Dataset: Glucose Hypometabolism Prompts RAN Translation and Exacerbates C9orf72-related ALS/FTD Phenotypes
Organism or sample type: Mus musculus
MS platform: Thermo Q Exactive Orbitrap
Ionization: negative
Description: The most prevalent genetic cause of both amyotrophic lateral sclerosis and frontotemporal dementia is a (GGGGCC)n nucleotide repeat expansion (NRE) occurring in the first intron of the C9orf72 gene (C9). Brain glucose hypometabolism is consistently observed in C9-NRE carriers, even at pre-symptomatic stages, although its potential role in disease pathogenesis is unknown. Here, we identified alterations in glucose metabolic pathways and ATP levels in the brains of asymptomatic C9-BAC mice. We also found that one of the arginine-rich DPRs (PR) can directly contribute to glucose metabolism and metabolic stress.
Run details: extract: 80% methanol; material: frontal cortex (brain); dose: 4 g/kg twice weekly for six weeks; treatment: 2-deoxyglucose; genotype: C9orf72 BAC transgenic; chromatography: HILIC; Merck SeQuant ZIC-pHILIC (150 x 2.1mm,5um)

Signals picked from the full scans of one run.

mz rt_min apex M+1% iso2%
338.056 8.77 3.1e4 - -
330.057 8.77 3.1e4 - -
84.991 8.77 2.6e4 - -
118.918 8.79 9.1e4 - -
354.031 8.79 4.6e4 - -
217.030 8.79 3.2e4 - -
172.994 8.79 2.4e4 - -
197.012 8.79 2.3e4 - -
163.025 8.81 3.7e5 5 -
338.073 8.81 3.6e5 13 -
125.900 8.81 9.3e4 - -
203.067 8.81 7.3e4 - -
193.035 8.81 5.9e4 - -
284.990 8.81 5.3e4 - -
668.342 8.81 4.8e4 - -
242.080 8.81 3.5e4 - -
225.055 8.81 3.4e4 - -
92.007 8.81 3.4e4 - -
139.999 8.81 2.8e4 - -
159.077 8.84 2.2e5 - -
126.020 8.84 2.2e5 8 -
218.963 8.84 8.3e4 - -
320.011 8.84 5.7e4 - -
225.061 8.84 5.6e4 - -
201.113 8.84 4.5e4 - -
171.077 8.84 4.4e4 - -
237.025 8.84 4.4e4 - -
155.035 8.84 3.9e4 - -
209.004 8.84 3.3e4 - -
326.109 8.84 2.2e4 - -
336.057 8.86 1.2e5 - -
192.034 8.86 7.9e4 - -
135.031 8.86 7.6e4 - -
242.044 8.86 4.1e4 - -
133.050 8.86 3.9e4 - -
209.989 8.86 3.3e4 - -
112.015 8.86 3.0e4 - -
318.046 8.86 2.9e4 - -
171.041 8.86 2.4e4 - -
331.067 8.88 3.4e4 - -
106.022 8.88 3.2e4 - -
317.995 8.88 2.8e4 - -
268.049 8.88 2.8e4 - -
293.051 8.90 2.9e4 - -
292.031 8.90 2.6e4 - -
311.062 8.92 8.4e4 - -
359.038 8.94 2.5e5 - -
202.012 8.94 2.4e5 - -
436.964 8.94 1.2e5 - -
376.065 8.94 8.1e4 - -
349.028 8.94 5.7e4 - -
157.014 8.94 4.9e4 - -
253.009 8.94 3.3e4 - -
266.015 8.94 2.7e4 - -
201.004 8.94 2.4e4 - -
267.025 8.96 1.5e5 - -
389.049 8.96 1.3e5 - -
350.109 8.96 1.2e5 - -
215.994 8.96 6.4e4 - -
168.078 8.96 6.2e4 - -
110.985 8.96 4.2e4 - -
375.033 8.96 4.1e4 - -
395.046 8.96 3.9e4 - -
393.032 8.96 3.7e4 - -
134.865 8.96 3.4e4 - -
390.981 8.96 3.1e4 - -
668.844 8.96 2.9e4 - -
343.011 8.96 2.8e4 - -
155.010 8.96 2.8e4 - -
157.062 8.96 2.7e4 - -
141.022 8.96 2.3e4 - -
173.093 8.98 2.3e5 10 -
165.030 8.98 2.3e4 - -
132.868 9.00 5.3e4 - -
381.067 9.00 4.9e4 - -
103.957 9.00 2.1e4 - -
367.100 9.02 5.9e4 - -
119.030 9.02 3.0e4 - -
155.046 9.05 2.7e5 - -
329.018 9.05 9.0e4 - -
158.040 9.05 3.6e4 - -
271.105 9.05 2.9e4 - -
263.034 9.05 2.4e4 - -
125.028 9.07 9.4e4 - -
315.039 9.07 6.8e4 - -
158.046 9.07 6.4e4 - -
132.982 9.07 5.7e4 - -
363.023 9.07 4.2e4 - -
124.983 9.07 3.7e4 - -
189.031 9.07 2.4e4 - -
124.986 9.09 1.7e5 - -
124.985 9.09 5.6e4 - -
285.045 9.09 3.6e4 - -
163.015 9.09 2.4e4 - -
125.991 9.11 1.9e5 - -
217.048 9.11 1.5e5 - -
206.994 9.11 9.6e4 - -
79.957 9.11 6.4e4 - -
106.981 9.11 5.2e4 - -
239.040 9.11 5.0e4 - -
282.980 9.11 3.0e4 - -
244.067 9.11 2.8e4 - -
199.097 9.11 2.2e4 - -
307.070 9.13 3.2e5 10 -
299.955 9.13 1.5e5 16 -
300.953 9.13 1.3e5 - -
315.003 9.13 1.0e5 - -
316.034 9.13 8.5e4 33 -
272.972 9.13 7.5e4 - -
241.093 9.13 6.3e4 - -
381.009 9.13 5.8e4 - -
283.035 9.13 5.7e4 - -
219.045 9.13 4.7e4 - -
114.031 9.13 4.3e4 - -
288.997 9.13 3.1e4 - -
119.039 9.13 3.0e4 - -
335.029 9.13 2.2e4 - -
454.911 9.15 6.9e4 30 -
335.065 9.15 6.8e4 - -
224.803 9.15 5.3e4 - -
202.969 9.15 4.9e4 - -
167.035 9.15 4.1e4 - -
226.801 9.15 3.3e4 - -
215.023 9.15 2.9e4 - -
449.097 9.15 2.5e4 - -
108.996 9.15 2.4e4 - -
172.098 9.15 2.4e4 - -
156.991 9.17 2.2e5 - -
124.987 9.17 1.1e5 - -
125.000 9.17 3.8e4 - -
181.009 9.17 3.2e4 - -
358.923 9.17 3.1e4 - -
169.050 9.17 2.7e4 - -
347.076 9.17 2.6e4 - -
391.021 9.17 2.6e4 - -
170.833 9.17 2.4e4 - -
141.092 9.17 2.3e4 - -
383.114 9.19 2.0e5 17 -
365.075 9.19 1.7e5 - -
119.039 9.19 4.0e4 - -
141.022 9.19 3.1e4 - -
201.088 9.19 2.9e4 - -
180.030 9.19 2.6e4 - -
145.062 9.21 8.9e4 - -
116.972 9.21 4.9e4 - -
158.910 9.21 4.7e4 - -
363.093 9.21 3.3e4 - -
116.928 9.24 7.1e4 - -
135.031 9.24 5.6e4 - -
336.898 9.24 4.4e4 - -
276.931 9.24 3.1e4 - -
246.981 9.24 3.0e4 - -
141.011 9.24 2.8e4 - -
173.056 9.26 3.0e5 - -
316.739 9.26 9.8e4 - -
262.769 9.26 4.0e4 - -
243.027 9.26 3.3e4 - -
317.948 9.26 3.1e4 - -
341.072 9.26 2.7e4 - -
112.922 9.26 2.6e4 - -
115.051 9.26 2.2e4 - -
166.054 9.28 4.9e4 - -
328.964 9.28 3.7e4 - -
195.906 9.28 3.6e4 - -
352.707 9.28 2.7e4 - -
254.961 9.28 2.7e4 - -
264.766 9.28 2.3e4 - -
157.025 9.28 2.2e4 - -
215.837 9.30 2.3e5 - -
223.020 9.30 1.0e5 - -
209.066 9.30 5.2e4 - -
305.023 9.30 5.1e4 - -
463.012 9.30 2.6e4 - -
258.921 9.30 2.5e4 - -
203.023 9.30 2.4e4 - -
230.103 9.32 2.8e5 - -
300.921 9.32 2.3e5 - -
300.870 9.32 1.7e5 - -
188.905 9.32 1.2e5 - -
174.954 9.32 1.0e5 - -
378.847 9.32 6.6e4 - -
366.989 9.32 3.7e4 - -
209.934 9.32 3.7e4 - -
126.910 9.32 2.6e4 - -
340.924 9.32 2.5e4 - -
290.088 9.32 2.5e4 - -
208.934 9.34 3.5e5 - -
232.924 9.34 2.0e5 - -
286.912 9.34 1.2e5 - -
154.947 9.34 1.1e5 - -
442.962 9.34 6.0e4 - -
288.909 9.34 5.1e4 - -
310.902 9.34 4.7e4 - -
292.946 9.34 4.5e4 - -
318.737 9.34 3.8e4 - -
234.976 9.34 3.7e4 - -
260.771 9.34 3.6e4 - -
249.007 9.34 2.8e4 - -
263.012 9.34 2.8e4 - -
352.104 9.34 2.4e4 - -
292.891 9.34 2.4e4 - -
116.043 9.34 2.2e4 - -
194.906 9.36 2.4e5 - -
173.957 9.36 1.7e5 15 -
210.931 9.36 1.4e5 - -
217.836 9.36 1.0e5 - -
381.031 9.36 9.1e4 - -
390.981 9.36 7.3e4 - -
272.883 9.36 6.8e4 - -
205.083 9.36 5.8e4 - -
440.947 9.36 3.4e4 - -
233.924 9.36 3.3e4 - -
139.007 9.36 2.7e4 - -
383.046 9.39 2.0e5 18 -
99.006 9.39 1.9e5 - -
161.009 9.39 1.5e5 - -
404.938 9.39 9.6e4 - -
401.057 9.39 6.6e4 - -
364.984 9.39 5.9e4 - -
234.999 9.39 5.8e4 - -
277.051 9.39 5.7e4 - -
372.970 9.39 4.4e4 - -
158.126 9.39 3.3e4 - -
362.969 9.39 2.5e4 - -
250.986 9.39 2.4e4 - -
212.075 9.39 2.3e4 - -
326.961 9.41 3.4e5 9 -
305.081 9.41 2.8e5 13 -
275.054 9.41 1.7e5 - -
267.072 9.41 9.3e4 - -
253.093 9.41 7.5e4 - -
431.104 9.41 5.0e4 - -
233.978 9.41 4.7e4 - -
130.957 9.41 3.2e4 - -
229.000 9.41 2.8e4 - -
179.014 9.41 2.6e4 - -
302.000 9.41 2.5e4 - -
369.993 9.41 2.1e4 - -
393.080 9.43 2.4e5 - -
327.012 9.43 2.1e5 15 -
253.009 9.43 5.5e4 - -
344.038 9.43 5.2e4 - -
323.098 9.43 4.0e4 - -
279.098 9.43 3.5e4 - -
338.004 9.43 3.0e4 - -
270.046 9.43 2.6e4 - -
259.130 9.43 2.5e4 - -
118.014 9.43 2.4e4 - -
474.105 9.43 2.4e4 - -
191.010 9.43 2.3e4 - -
122.025 9.45 2.0e5 - -
164.039 9.45 1.6e5 - -
302.073 9.45 1.3e5 - -
217.083 9.45 1.2e5 - -
398.119 9.45 1.1e5 - -
410.098 9.45 6.8e4 - -
228.088 9.45 6.7e4 - -
119.030 9.45 3.4e4 - -
175.072 9.47 2.2e5 - -
221.066 9.47 1.0e5 - -
318.096 9.47 9.4e4 - -
171.006 9.47 9.2e4 - -
784.149 9.47 8.0e4 32 -
320.062 9.47 6.0e4 - -
421.028 9.47 5.6e4 - -
215.033 9.47 4.8e4 - -
356.066 9.47 4.6e4 - -
242.052 9.47 4.1e4 - -
367.099 9.47 3.9e4 - -
176.056 9.47 3.8e4 - -
182.046 9.47 3.0e4 - -
278.088 9.47 2.9e4 - -
797.318 9.47 2.4e4 - -
113.989 9.47 2.2e4 - -
324.057 9.49 1.3e5 - -
241.094 9.49 1.0e5 - -
232.094 9.49 8.1e4 - -
177.034 9.49 6.8e4 - -
469.168 9.49 6.0e4 - -
302.052 9.49 5.2e4 - -
286.069 9.49 3.3e4 - -
180.059 9.49 3.3e4 - -
338.055 9.49 2.7e4 - -
274.177 9.49 2.7e4 - -
119.069 9.49 2.6e4 - -
319.091 9.49 2.3e4 - -
125.900 9.51 1.2e5 - -
431.142 9.51 9.7e4 - -
413.131 9.51 9.7e4 - -
306.046 9.51 7.6e4 - -
203.104 9.51 3.4e4 - -
201.124 9.51 3.3e4 - -
343.114 9.51 2.5e4 - -
119.001 9.51 2.5e4 - -
292.072 9.53 3.3e5 12 29
573.219 9.53 1.7e5 21 -
644.267 9.53 1.2e5 - -
346.127 9.53 1.1e5 - -
169.098 9.53 1.0e5 - -
310.125 9.53 9.7e4 - -
540.216 9.53 6.7e4 - -
79.031 9.53 3.4e4 - -
906.407 9.53 2.7e4 - -
87.045 9.53 2.6e4 - -
168.066 9.53 2.6e4 - -
322.078 9.53 2.6e4 - -
165.055 9.53 2.3e4 - -
775.337 9.55 1.2e5 25 -
89.003 9.55 8.5e4 - -
304.068 9.55 6.1e4 - -
138.056 9.55 3.4e4 - -
554.211 9.55 3.1e4 - -
167.046 9.55 3.1e4 - -
215.092 9.55 2.7e4 - -
157.062 9.55 2.7e4 - -
130.056 9.57 3.2e5 - -
370.146 9.57 1.7e5 - -
342.054 9.57 1.5e5 - -
130.055 9.57 1.0e5 - -
322.089 9.57 9.1e4 - -
671.286 9.57 4.0e4 - -
442.168 9.57 3.2e4 - -
454.168 9.57 3.0e4 - -
234.158 9.57 3.0e4 - -
169.087 9.59 1.1e5 - -
163.061 9.59 4.7e4 - -
338.120 9.59 3.8e4 - -
190.091 9.59 3.1e4 - -
112.023 9.59 2.6e4 - -
130.998 9.59 2.5e4 - -
149.045 9.61 3.7e5 - -
518.234 9.61 2.5e5 20 -
88.043 9.61 2.4e5 - -
130.069 9.61 2.2e5 - -
88.018 9.61 1.8e5 - -
780.373 9.61 1.3e5 35 -
171.139 9.61 8.3e4 - -
911.442 9.61 8.1e4 45 -
321.105 9.61 8.1e4 - -
359.099 9.61 6.5e4 - -
245.043 9.61 5.7e4 - -
273.109 9.61 3.4e4 - -
288.051 9.63 1.4e5 - -
168.036 9.63 1.3e5 - -
97.028 9.63 9.3e4 - -
197.012 9.63 8.5e4 - -
228.039 9.63 6.7e4 - -
341.150 9.63 6.2e4 - -
150.056 9.63 4.1e4 - -
185.045 9.63 3.5e4 - -
189.088 9.65 3.7e5 - -
220.094 9.65 1.2e5 - -
129.859 9.65 7.7e4 - -
299.087 9.65 7.6e4 - -
299.105 9.65 5.9e4 - -
559.247 9.65 3.9e4 - -
143.046 9.65 3.2e4 - -
351.163 9.65 3.0e4 - -
187.097 9.67 2.4e5 15 -
297.108 9.67 1.7e5 - -
226.050 9.67 1.4e5 - -
262.128 9.67 1.3e5 - -
916.478 9.67 1.0e5 52 -
266.070 9.67 5.6e4 - -
690.316 9.67 4.9e4 - -
119.039 9.67 3.4e4 - -
88.043 9.69 2.2e5 - -
545.252 9.69 6.6e4 - -
427.147 9.69 5.8e4 - -
228.064 9.69 5.4e4 - -
87.020 9.69 4.3e4 - -
213.068 9.69 4.3e4 - -
430.147 9.69 4.1e4 - -
807.391 9.69 3.6e4 - -
202.083 9.69 3.5e4 - -
201.077 9.69 3.3e4 - -
172.061 9.69 3.0e4 - -
211.083 9.71 2.1e5 - -
211.039 9.71 1.6e5 - -
293.997 9.71 1.4e5 - -
248.071 9.71 7.8e4 - -
190.072 9.71 6.5e4 - -
279.035 9.71 6.0e4 - -
151.051 9.71 5.9e4 - -
361.007 9.71 3.5e4 - -
273.120 9.71 3.4e4 - -
304.981 9.71 3.0e4 - -
215.056 9.71 2.3e4 - -
130.023 9.73 2.6e5 10 -
152.044 9.73 1.4e5 - -
113.049 9.73 8.3e4 - -
215.115 9.73 7.9e4 - -
359.150 9.73 7.7e4 - -
297.046 9.73 6.7e4 - -
329.071 9.73 4.8e4 - -
301.068 9.73 4.1e4 - -
139.051 9.73 3.3e4 - -
445.157 9.73 3.1e4 - -
214.044 9.73 2.7e4 - -
125.047 9.75 9.1e4 - -
